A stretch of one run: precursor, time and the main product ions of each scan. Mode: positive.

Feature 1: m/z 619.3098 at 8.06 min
Peak m/z     rel. int.
-------------------------
619.3098     999
499.3553     53
500.3651     45

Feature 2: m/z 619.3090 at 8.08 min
Peak m/z     rel. int.
-------------------------
619.3078     999
499.3574     79
500.3600     26
539.3404     19
283.1107     18
309.1248     16

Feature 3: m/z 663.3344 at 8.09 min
Peak m/z     rel. int.
-------------------------
663.3345     999
543.3887     54
544.3840     29
561.3961     26

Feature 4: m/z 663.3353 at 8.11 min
Peak m/z     rel. int.
-------------------------
663.3356     999
543.3879     76
544.3984     17

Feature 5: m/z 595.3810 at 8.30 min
Peak m/z     rel. int.
-------------------------
595.3779     999
200.1035     48

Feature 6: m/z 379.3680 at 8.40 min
Peak m/z     rel. int.
-------------------------
379.3673     999
112.0995     64
335.3472     28

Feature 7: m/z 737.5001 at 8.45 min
Peak m/z     rel. int.
-------------------------
737.4987     999

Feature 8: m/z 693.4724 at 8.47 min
Peak m/z     rel. int.
-------------------------
693.4746     999

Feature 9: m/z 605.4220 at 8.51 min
Peak m/z     rel. int.
-------------------------
605.4223     999

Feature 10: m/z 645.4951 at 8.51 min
Peak m/z     rel. int.
-------------------------
133.0863     999
177.1110     794
213.2216     390
221.1345     283
627.4699     258
257.2438     231
117.0931     193

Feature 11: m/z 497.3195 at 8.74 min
Peak m/z     rel. int.
-------------------------
497.3179     999
133.0869     127
377.2133     93
427.2103     76
494.8096     60
333.1852     58
495.3279     57

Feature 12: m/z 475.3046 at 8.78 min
Peak m/z     rel. int.
-------------------------
475.3049     999
282.2776     742
473.3467     380
333.1924     185
177.1126     165
375.2203     163
331.1824     161
283.2826     150
356.2281     136
238.1597     122
334.1995     85
347.1681     83
166.0872     79
357.2032     71

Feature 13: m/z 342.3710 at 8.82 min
Peak m/z     rel. int.
-------------------------
342.3701     999
298.3492     59

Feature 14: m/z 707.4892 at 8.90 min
Peak m/z     rel. int.
-------------------------
707.4903     999

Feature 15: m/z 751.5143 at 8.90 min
Peak m/z     rel. int.
-------------------------
751.5123     999
747.9865     59
748.4763     45

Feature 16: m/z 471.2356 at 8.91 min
Peak m/z     rel. int.
-------------------------
471.2335     999
142.9374     121
391.2819     67
392.2882     41

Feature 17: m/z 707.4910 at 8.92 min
Peak m/z     rel. int.
-------------------------
707.4901     999
703.9498     27

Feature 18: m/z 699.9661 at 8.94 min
Peak m/z     rel. int.
-------------------------
177.1103     999
133.0859     751
377.2176     497
144.0753     471
333.1890     371
188.1012     310
166.0891     285
221.1389     270
265.1601     235
254.1369     220
113.1307     218
232.1230     210
286.2065     196
175.1018     194

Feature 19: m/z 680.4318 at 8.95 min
Peak m/z     rel. int.
-------------------------
680.4319     999
144.0759     77
177.1129     69
188.0996     62
333.1871     62
166.0894     50
133.0863     43
289.1599     35
377.2133     29
677.4364     28
421.2403     22
210.1161     18
221.1396     17
375.1969     16

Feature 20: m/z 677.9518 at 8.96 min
Peak m/z     rel. int.
-------------------------
144.0759     999
133.0844     850
177.1110     814
166.0879     665
377.2097     588
188.1009     569
333.1858     469
289.1605     438
210.1147     358
221.1386     342
102.0671     277
285.2791     269
232.1281     267
657.3645     255

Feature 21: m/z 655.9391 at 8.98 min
Peak m/z     rel. int.
-------------------------
133.0855     999
144.0761     807
177.1111     560
333.1844     416
166.0874     340
377.2141     315
188.1017     263
289.1573     230
124.0795     171
221.1378     168
329.3065     145
111.1157     144
421.2375     144
287.1407     141

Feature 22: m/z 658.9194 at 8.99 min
Peak m/z     rel. int.
-------------------------
658.9190     999
177.1109     107
144.0755     71
133.0860     65
166.0894     39
377.2160     28
333.1879     23
655.3998     21
655.9039     18
232.1263     18
131.0708     17
221.1400     17
399.2712     17
641.4813     17

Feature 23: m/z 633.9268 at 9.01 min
Peak m/z     rel. int.
-------------------------
144.0756     999
133.0850     799
177.1110     622
333.1876     479
289.1625     429
377.2111     393
166.0881     391
188.1023     384
221.1374     270
631.4377     238
421.2355     201
391.1939     173
265.1638     170
419.2174     170

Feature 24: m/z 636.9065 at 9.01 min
Peak m/z     rel. int.
-------------------------
636.9052     999
144.0741     58
166.0893     57
133.0851     44
177.1104     37
333.1884     36
419.2137     29
377.2115     27
188.0993     22
122.0622     20
613.3258     20
289.1609     20
197.2240     19
483.3546     19

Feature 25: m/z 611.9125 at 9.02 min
Peak m/z     rel. int.
-------------------------
133.0856     999
177.1098     831
144.0762     680
333.1893     630
166.0891     597
221.1357     308
377.2105     307
289.1590     274
375.1959     259
421.2384     249
188.1020     242
210.1165     227
124.0791     216
378.2214     180

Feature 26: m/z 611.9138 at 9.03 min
Peak m/z     rel. int.
-------------------------
133.0855     999
144.0765     813
177.1115     678
333.1866     506
166.0874     499
188.1021     413
377.2138     339
421.2389     336
289.1598     200
221.1375     191
378.2142     162
210.1105     159
569.3104     154
334.1908     139

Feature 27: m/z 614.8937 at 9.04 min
Peak m/z     rel. int.
-------------------------
614.8922     999
133.0871     72
177.1120     65
144.0769     40
377.2102     37
166.0900     32
178.1158     29
333.1899     28
612.4318     25
188.1016     24
375.1973     21
429.2885     21
221.1330     19
232.1260     19

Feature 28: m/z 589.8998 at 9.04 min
Peak m/z     rel. int.
-------------------------
133.0855     999
177.1097     901
144.0758     823
377.2131     414
221.1372     399
333.1862     390
166.0885     333
188.1013     323
421.2382     235
289.1582     211
265.1658     184
457.3101     177
587.4142     177
419.2228     174

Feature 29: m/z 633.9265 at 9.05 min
Peak m/z     rel. int.
-------------------------
133.0862     999
144.0773     841
592.3813     771
177.1101     636
333.1875     507
592.8723     469
166.0847     411
523.2664     340
631.4556     334

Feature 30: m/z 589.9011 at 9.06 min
Peak m/z     rel. int.
-------------------------
144.0766     999
133.0858     961
177.1118     887
333.1888     730
166.0889     577
377.2128     558
188.1014     453
587.4113     437
221.1368     427
375.1954     338
289.1581     324
102.0665     253
457.3183     197
124.0806     187

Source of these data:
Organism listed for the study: Homo sapiens
Acquired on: maXis
Sample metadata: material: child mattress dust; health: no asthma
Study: Mattress Dust
Tags: asthma
Accession: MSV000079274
